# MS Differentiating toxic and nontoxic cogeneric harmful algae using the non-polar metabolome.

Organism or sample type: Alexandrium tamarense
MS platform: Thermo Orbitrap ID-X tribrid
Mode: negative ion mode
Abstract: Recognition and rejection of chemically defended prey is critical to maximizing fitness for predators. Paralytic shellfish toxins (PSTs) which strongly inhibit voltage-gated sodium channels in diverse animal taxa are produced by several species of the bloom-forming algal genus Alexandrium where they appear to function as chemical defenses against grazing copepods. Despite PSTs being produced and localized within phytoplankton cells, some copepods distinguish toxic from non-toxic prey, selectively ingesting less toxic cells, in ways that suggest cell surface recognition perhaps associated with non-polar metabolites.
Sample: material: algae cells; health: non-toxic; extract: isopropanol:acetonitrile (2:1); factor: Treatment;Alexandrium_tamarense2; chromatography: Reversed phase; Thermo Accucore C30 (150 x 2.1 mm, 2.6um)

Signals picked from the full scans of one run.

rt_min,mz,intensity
4.49,944.637,1.5e5
4.49,917.618,1.5e5
4.49,479.352,1.4e5
4.49,769.547,1.4e5
4.49,1020.669,1.3e5
4.49,934.542,1.3e5
4.49,722.530,1.2e5
4.49,985.642,1.2e5
4.49,635.561,1.2e5
4.49,864.548,1.1e5
4.49,1029.668,1.1e5
4.49,531.351,1.1e5
4.50,793.514,5.7e5
4.50,844.595,4.5e5
4.50,505.351,4.1e5
4.50,963.586,3.3e5
4.50,173.435,2.4e5
4.50,1329.023,1.7e5
4.50,779.535,1.4e5
4.50,943.634,1.3e5
4.51,846.535,5.9e5
4.51,691.563,5.0e5
4.51,649.614,4.1e5
4.51,771.451,3.1e5
4.51,892.541,2.6e5
4.51,735.651,1.9e5
4.51,693.576,1.5e5
4.51,744.518,1.5e5
4.51,523.359,1.4e5
4.51,632.489,1.4e5
4.51,713.500,1.3e5
4.52,705.531,3.4e5
4.52,933.539,1.9e5
4.52,725.557,1.6e5
4.53,631.458,5.3e5
4.53,293.176,4.3e5
4.53,607.567,3.1e5
4.53,425.364,1.5e5
4.53,1243.935,1.5e5
4.53,785.534,1.5e5
4.53,791.531,1.3e5
4.53,862.597,1.2e5
4.54,1269.950,6.1e5
4.54,875.553,4.7e5
4.54,1385.071,3.1e5
4.54,717.579,3.1e5
4.54,1485.103,2.6e5
4.54,1254.968,1.4e5
4.54,791.583,1.3e5
4.54,709.505,1.3e5
4.54,813.553,1.2e5
4.54,763.683,1.2e5
4.54,977.638,1.2e5
4.54,841.548,1.2e5
4.54,577.556,1.2e5
4.54,639.484,1.1e5
4.54,713.521,1.1e5
4.54,863.662,1.1e5
4.55,840.582,4.3e5
4.55,1297.942,3.1e5
4.55,727.516,1.3e5
4.55,762.566,1.2e5
4.56,940.614,3.8e5
4.56,841.656,2.0e5
4.56,1323.942,1.3e5
4.56,1005.668,1.3e5
4.56,1271.926,1.3e5
4.56,1600.223,1.2e5
4.56,1099.272,3.2e5
4.56,674.467,1.9e5
4.56,495.479,1.5e5
4.57,953.652,4.6e5
4.57,788.545,2.4e5
4.57,555.441,2.1e5
4.57,1123.731,1.3e5
4.57,1601.170,1.2e5
4.58,663.484,1.6e5
4.59,800.589,4.1e5
4.59,566.478,3.8e5
4.59,681.542,3.6e5
4.59,818.555,2.4e5
4.59,816.540,1.2e5
4.59,927.636,1.1e5
4.59,721.635,1.1e5
4.60,576.499,3.6e5
4.60,774.573,3.6e5
4.60,509.459,2.6e5
4.60,1501.138,1.9e5
4.60,1502.086,1.7e5
4.60,789.548,1.2e5
4.61,690.493,3.2e5
4.61,683.489,1.8e5
4.61,909.517,1.3e5
4.62,780.599,6.1e5
4.62,887.520,3.3e5
4.62,790.532,1.5e5
4.62,769.468,1.2e5
4.63,707.558,5.8e5
4.63,727.496,5.3e5
4.63,798.610,4.4e5
4.63,742.563,4.1e5
4.63,736.483,3.1e5
4.63,665.609,2.7e5
4.63,612.476,2.4e5
4.63,830.564,1.9e5
4.63,549.490,1.7e5
4.63,1132.627,1.6e5
4.63,783.520,1.5e5
4.63,879.578,1.3e5
4.64,842.555,1.6e5
4.65,844.571,4.5e5
4.65,774.529,2.7e5
4.65,749.492,2.2e5
4.65,901.566,1.6e5
4.65,726.500,1.3e5
4.66,759.521,4.3e5
4.66,802.531,2.5e5
4.66,1135.350,1.6e5
4.66,702.500,1.6e5
4.66,943.651,1.4e5
4.66,823.550,1.2e5
4.67,644.493,6.4e5
4.67,702.508,1.7e5
4.67,873.498,1.4e5
4.67,977.651,1.3e5
4.68,780.509,3.2e5
4.68,734.519,2.0e5
4.68,656.502,1.4e5
4.68,1311.082,1.1e5
4.68,708.561,2.6e5
4.68,843.672,2.2e5
4.68,760.504,2.2e5
4.68,713.500,1.4e5
4.68,751.693,1.3e5
4.68,784.496,1.2e5
4.68,788.495,1.1e5
4.69,849.573,1.2e5
4.70,1252.044,4.5e5
4.70,677.515,1.7e5
4.70,743.532,1.4e5
4.71,733.574,6.5e5
4.71,674.517,6.1e5
4.71,566.479,4.7e5
4.71,669.436,4.7e5
4.71,951.513,3.2e5
4.71,1214.025,2.4e5
4.71,1074.621,2.1e5
4.71,1123.879,1.9e5
4.71,673.520,1.7e5
4.71,761.507,1.3e5
4.71,557.442,1.3e5
4.71,1110.965,1.3e5
4.71,818.592,1.2e5
4.71,1169.955,1.1e5
4.71,1242.016,1.1e5
4.72,1097.880,6.3e5
4.72,704.547,2.7e5
4.72,1043.560,2.6e5
4.72,1365.057,1.8e5
4.72,754.563,1.7e5
4.72,937.611,1.5e5
4.72,649.447,1.5e5
4.72,1096.883,1.3e5
4.72,668.440,1.1e5
4.74,1025.550,1.7e5
4.74,670.440,1.7e5
4.74,514.460,1.6e5
4.74,731.547,1.3e5
4.75,829.521,1.9e5
4.75,1026.553,1.9e5
4.75,1022.628,1.2e5
4.75,871.609,1.1e5
4.76,611.446,5.9e5
4.76,646.472,4.7e5
4.76,745.526,2.4e5
4.76,565.456,2.4e5
4.76,1173.911,1.7e5
4.76,1325.974,1.4e5
4.76,829.578,1.2e5
4.76,719.656,1.1e5
4.77,823.482,2.5e5
4.78,1085.945,2.2e5
4.78,789.529,2.1e5
4.78,655.535,1.8e5
4.78,1375.015,1.1e5
4.79,699.476,6.4e5
4.79,633.473,4.4e5
4.79,867.545,3.0e5
4.79,627.464,3.0e5
4.79,1250.945,1.3e5
4.79,923.525,1.2e5
4.80,684.524,4.0e5
4.80,855.537,3.8e5
4.80,686.477,2.2e5
4.80,949.620,1.2e5
4.80,672.488,1.2e5
4.80,824.485,1.1e5
4.80,752.515,6.3e5
4.80,654.531,3.7e5
4.80,963.627,2.6e5
4.80,1124.660,1.6e5
4.80,1326.976,1.5e5
4.80,781.563,1.5e5
4.80,856.574,1.4e5
4.80,1374.011,1.2e5
4.80,567.510,1.1e5
4.80,563.504,1.1e5
4.81,745.468,3.5e5
4.81,975.955,3.3e5
4.81,649.614,2.3e5
4.81,853.620,2.3e5
4.81,1249.942,2.1e5
4.81,830.592,2.1e5
4.81,523.474,1.9e5
4.81,679.624,1.7e5
4.81,693.640,1.6e5
4.81,917.544,1.4e5
4.82,663.629,2.8e5
4.82,979.667,2.7e5
4.82,769.547,2.4e5
4.82,1027.566,2.2e5
4.82,820.317,2.0e5
4.82,1111.961,1.4e5
4.82,705.640,1.3e5
4.82,942.619,1.3e5
4.82,513.457,1.2e5
4.83,843.526,5.8e5
4.83,844.571,4.9e5
4.83,661.614,4.2e5
4.83,842.555,2.6e5
4.83,493.464,1.8e5
4.83,841.656,1.8e5
4.83,889.533,1.1e5
4.84,689.500,5.8e5
4.84,791.652,5.7e5
4.84,581.457,2.2e5
4.84,1275.958,2.0e5
4.84,555.441,1.7e5
4.84,649.460,1.6e5
4.84,637.461,1.5e5
4.84,772.487,1.5e5
4.84,779.547,1.1e5
4.84,780.550,1.1e5
4.85,838.514,2.9e5
4.85,549.490,1.8e5
4.85,1301.973,1.5e5
4.85,895.646,1.3e5
4.85,968.635,1.3e5
4.86,677.515,3.7e5
4.86,248.961,2.3e5
4.86,773.467,1.3e5
4.87,729.531,5.3e5
4.87,825.566,3.5e5
4.87,771.484,3.1e5
4.87,773.557,2.1e5
4.87,845.688,1.8e5
4.87,949.572,1.7e5
4.87,337.029,1.1e5
4.87,715.515,1.1e5
4.88,785.536,1.4e5
4.88,971.569,1.3e5
4.89,829.544,1.9e5
4.91,775.507,1.3e5
4.91,212.911,1.1e5
4.92,750.529,4.2e5
4.92,606.510,2.6e5
4.93,159.975,3.9e5
4.93,1107.703,2.3e5
4.93,156.981,1.6e5
4.93,967.508,1.5e5
4.94,810.276,4.9e5
4.94,624.520,4.6e5
4.94,739.516,3.9e5
4.94,614.492,2.0e5
4.94,995.665,1.8e5
4.94,967.631,1.4e5
4.94,259.002,1.3e5
4.94,537.018,1.2e5
4.94,703.515,1.1e5
4.94,622.505,1.1e5
4.95,991.631,5.1e5
4.95,1201.942,2.0e5
4.95,829.522,1.7e5
4.95,721.468,1.7e5
4.95,960.679,1.3e5
4.95,715.496,1.1e5
4.96,609.473,2.1e5
4.97,627.464,3.0e5
4.97,170.833,1.9e5
4.97,505.011,1.3e5
4.97,172.830,1.1e5
4.97,666.531,1.1e5
4.98,699.476,3.3e5
4.98,168.836,1.4e5
4.98,957.524,1.3e5
4.98,870.548,1.2e5
4.99,683.489,1.9e5
4.99,791.652,1.9e5
4.99,703.563,1.7e5
4.99,843.672,1.5e5
4.99,673.460,1.5e5
4.99,830.636,1.3e5
5.00,923.525,2.2e5
5.00,654.531,1.4e5
5.00,1011.571,1.1e5
5.01,709.505,3.6e5
5.01,823.483,1.2e5
5.01,1012.573,1.2e5
5.01,799.558,1.1e5
5.02,752.516,2.0e5
5.02,308.998,1.5e5
5.03,563.504,1.5e5
5.03,663.629,1.2e5
5.03,629.499,1.1e5
5.03,387.026,1.1e5
5.04,955.667,3.8e5
5.04,674.536,1.4e5
5.05,726.500,2.0e5
5.05,1045.681,1.6e5
5.05,1149.365,1.2e5
5.05,814.561,2.0e5
5.05,995.666,1.3e5
5.06,1013.550,4.7e5
5.06,523.474,1.7e5
5.06,879.636,1.7e5
5.06,999.534,1.7e5
5.06,1025.550,1.4e5
5.06,1009.699,1.3e5
5.06,685.469,1.1e5
5.07,659.489,5.8e5
5.07,771.484,5.5e5
5.07,706.563,3.1e5
5.07,1301.974,2.8e5
5.07,988.710,2.2e5
5.07,773.467,1.7e5
5.07,765.531,1.7e5
5.07,963.657,1.4e5
5.07,720.659,1.3e5
5.07,844.595,1.3e5
5.07,1273.981,1.2e5
5.07,761.503,1.1e5
5.08,655.515,5.0e5
5.08,993.647,4.9e5
5.08,635.598,4.7e5
5.08,681.531,1.7e5
5.08,757.563,1.5e5
5.08,943.631,1.4e5
5.08,1046.685,1.3e5
5.09,605.587,3.6e5
5.09,716.523,1.3e5
5.09,1033.699,1.1e5
5.10,1005.683,6.0e5
5.10,770.487,1.5e5
5.10,753.531,1.3e5
5.10,1082.475,1.3e5
5.10,698.540,1.2e5
5.11,801.565,5.3e5
5.11,248.961,2.8e5
5.11,818.592,2.0e5
5.12,299.099,4.6e5
5.12,1173.292,3.1e5
5.12,972.715,1.5e5
5.12,241.011,1.2e5
5.12,226.995,1.2e5
5.12,607.603,1.1e5
5.13,639.484,4.0e5
5.13,728.516,2.7e5
5.13,789.625,2.7e5
5.13,345.104,2.1e5
5.13,685.505,1.6e5
5.13,192.989,1.4e5
5.13,341.145,1.2e5
5.14,1035.643,1.2e5
5.15,844.608,2.4e5
5.15,797.500,2.4e5
5.15,719.656,1.9e5
5.16,779.652,5.1e5
5.17,774.465,3.0e5
5.17,650.458,1.4e5
5.17,805.668,4.0e5
5.17,728.475,2.2e5
5.17,1080.698,1.4e5
5.17,391.001,1.3e5
5.17,811.552,1.2e5
5.17,759.550,1.1e5
5.18,1067.627,1.8e5
5.18,652.484,1.6e5
5.18,855.559,1.5e5
5.18,721.468,1.4e5
5.18,323.013,1.3e5
5.18,695.452,1.1e5
5.20,653.480,6.2e5
5.20,1227.670,4.8e5
5.20,753.555,1.8e5
5.20,626.466,1.3e5
5.21,627.465,4.4e5
5.21,613.331,1.6e5
5.21,649.513,1.4e5
5.22,584.525,4.6e5
5.22,686.503,4.0e5
